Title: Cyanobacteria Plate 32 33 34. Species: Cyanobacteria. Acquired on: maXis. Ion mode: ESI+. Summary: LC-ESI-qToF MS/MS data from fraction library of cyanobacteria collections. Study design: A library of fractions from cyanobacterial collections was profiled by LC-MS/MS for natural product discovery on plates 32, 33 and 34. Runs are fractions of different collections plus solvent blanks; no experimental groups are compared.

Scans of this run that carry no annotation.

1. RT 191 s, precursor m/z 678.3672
>70%	313.210
30-70%	100.113	349.195	474.295	678.366
10-30%	168.100	314.215	475.302
<10%	98.058	101.115	153.057	216.103	333.161	347.187	366.162	433.223	476.302	676.418

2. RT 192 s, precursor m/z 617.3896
>70%	617.390
30-70%	228.159
10-30%	130.083	313.248	488.317	615.373
<10%	182.154	281.148	337.124	341.242	346.192	349.200	460.316	489.322

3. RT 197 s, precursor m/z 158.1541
>70%	158.154
10-30%	102.092

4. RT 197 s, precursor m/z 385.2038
>70%	385.204
10-30%	158.152
<10%	121.062	264.139	268.147	347.160	383.217

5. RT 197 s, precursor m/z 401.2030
>70%	401.203
<10%	99.026	107.086	119.087	120.055	131.087	137.092	147.078	153.072	154.069	173.131	181.066	226.164	254.161	300.134	385.232	399.236

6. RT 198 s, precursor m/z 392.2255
>70%	358.220
10-30%	359.221	374.216	392.226
<10%	131.081	152.049	166.068	274.160	326.191	360.219	375.215	390.211

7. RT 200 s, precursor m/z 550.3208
>70%	404.260	550.318
30-70%	386.252
10-30%	105.074	405.262
<10%	99.024	128.063	152.054	166.070	171.118	173.131	220.124	224.112	244.971	378.247	387.252	547.273	548.298

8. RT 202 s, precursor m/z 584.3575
>70%	584.358
10-30%	225.165
<10%	105.067	109.065	119.085	133.102	147.115	159.117	165.089	173.130	199.114	209.129	223.150	239.173	268.177	269.190	283.203	311.202

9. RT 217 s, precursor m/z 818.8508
>70%	294.879	479.958
30-70%	292.880	296.877
10-30%	240.973	321.887	330.862	332.858	334.855	446.939	477.961	480.963	481.955
<10%	98.059	227.951	242.971	278.883	295.883

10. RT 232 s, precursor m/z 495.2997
>70%	495.298
30-70%	235.101	253.111	271.121	285.138	303.147
10-30%	254.114	267.126	286.141
<10%	105.001	236.104	255.125	268.126	272.125	289.135	290.135	304.152	493.275

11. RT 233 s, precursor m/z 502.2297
>70%	273.143
10-30%	274.146	499.271	502.228
<10%	155.070	390.262	401.145	500.271

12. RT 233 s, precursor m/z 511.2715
>70%	269.084	511.272
30-70%	301.110	479.244
10-30%	101.940	168.993	203.050	251.074	270.088	283.100	480.245	497.257	509.279
<10%	149.004	205.068	213.019	268.077	481.248

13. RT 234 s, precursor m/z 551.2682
>70%	186.113	347.196
10-30%	134.097	158.118	187.116
<10%	159.120	176.107	348.200	349.199

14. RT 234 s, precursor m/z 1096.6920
>70%	294.880
30-70%	292.881	296.877	436.934	438.932	440.932	445.918
10-30%	319.871	321.880	416.906	418.903	437.948	447.915	784.813	786.807	800.820	802.819	804.824

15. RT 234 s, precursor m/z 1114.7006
>70%	294.878	438.932
30-70%	292.880	296.876	436.933	440.930
10-30%	278.883	293.880	295.882	405.911	416.909	418.907	420.903	439.932	445.915	775.809	784.806	802.821

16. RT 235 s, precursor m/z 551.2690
>70%	186.113	347.197
30-70%	158.117
10-30%	134.096	187.117	348.200

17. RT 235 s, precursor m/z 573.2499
>70%	573.250
30-70%	473.200
10-30%	251.162	267.058	267.128	285.137	303.149	343.226	474.202	495.301	496.305
<10%	253.112	271.123	286.143	304.153	326.178	475.201	501.191

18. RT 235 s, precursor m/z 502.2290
>70%	273.144
30-70%	502.228
10-30%	274.148	499.269	500.269
<10%	135.113	137.019	153.053	155.070	167.067	277.179	321.163	337.234	390.262	401.145

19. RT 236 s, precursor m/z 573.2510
>70%	573.250
30-70%	473.197
10-30%	285.136	474.199	495.297
<10%	126.052	251.162	267.054	271.116	303.148	345.234	388.142	416.139	475.203	496.300	497.304	501.189	502.196

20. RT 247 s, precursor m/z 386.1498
>70%	386.149
<10%	109.104	117.103	136.971

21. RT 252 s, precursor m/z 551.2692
>70%	186.113
30-70%	347.197
10-30%	158.118	348.199	549.392
<10%	105.070	159.115	187.117	188.123	211.152	275.198	366.159	551.268

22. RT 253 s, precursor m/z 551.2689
>70%	186.112	347.196
10-30%	158.118	186.157	187.115
<10%	134.095	173.130	179.097	275.197	311.196	348.197	349.207	366.161	367.172	549.394

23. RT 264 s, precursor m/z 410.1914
>70%	410.191
10-30%	99.026	143.085	333.202
<10%	114.036	119.029	129.067	135.116	145.104	155.080	157.104	179.068	185.135	324.184	378.166	392.186

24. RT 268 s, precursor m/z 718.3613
>70%	186.113
30-70%	168.102	514.295
10-30%	187.115	718.364
<10%	140.109	325.214	483.111	515.293	716.354

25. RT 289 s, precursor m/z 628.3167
>70%	244.132
10-30%	230.113	245.138	385.187	628.313
<10%	134.096	168.108	195.057	200.143	212.086	244.169	246.140	254.096	387.203

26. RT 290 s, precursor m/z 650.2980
>70%	650.298
10-30%	337.103
<10%	139.106	145.104	205.039	206.116	304.072	404.118	407.174	447.249	537.217	551.234	647.396

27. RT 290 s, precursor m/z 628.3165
>70%	244.133
30-70%	628.318
10-30%	134.096	212.084	245.136
<10%	168.100	169.043	216.138	237.067	254.093	325.181	385.192	387.197

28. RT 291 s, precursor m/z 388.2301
>70%	388.231
10-30%	328.207
<10%	99.029	105.069	134.097	140.051	145.097	148.116	159.114	166.067	329.227

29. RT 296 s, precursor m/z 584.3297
>70%	584.328
10-30%	223.125	344.192
<10%	122.055	161.061	199.112	222.117	274.142	448.244	454.227	581.274	582.314

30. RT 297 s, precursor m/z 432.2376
>70%	164.107
30-70%	274.142	404.242	432.236
10-30%	165.109	405.249
<10%	121.067	129.056	132.079	133.089	149.082	275.146	292.150	404.320
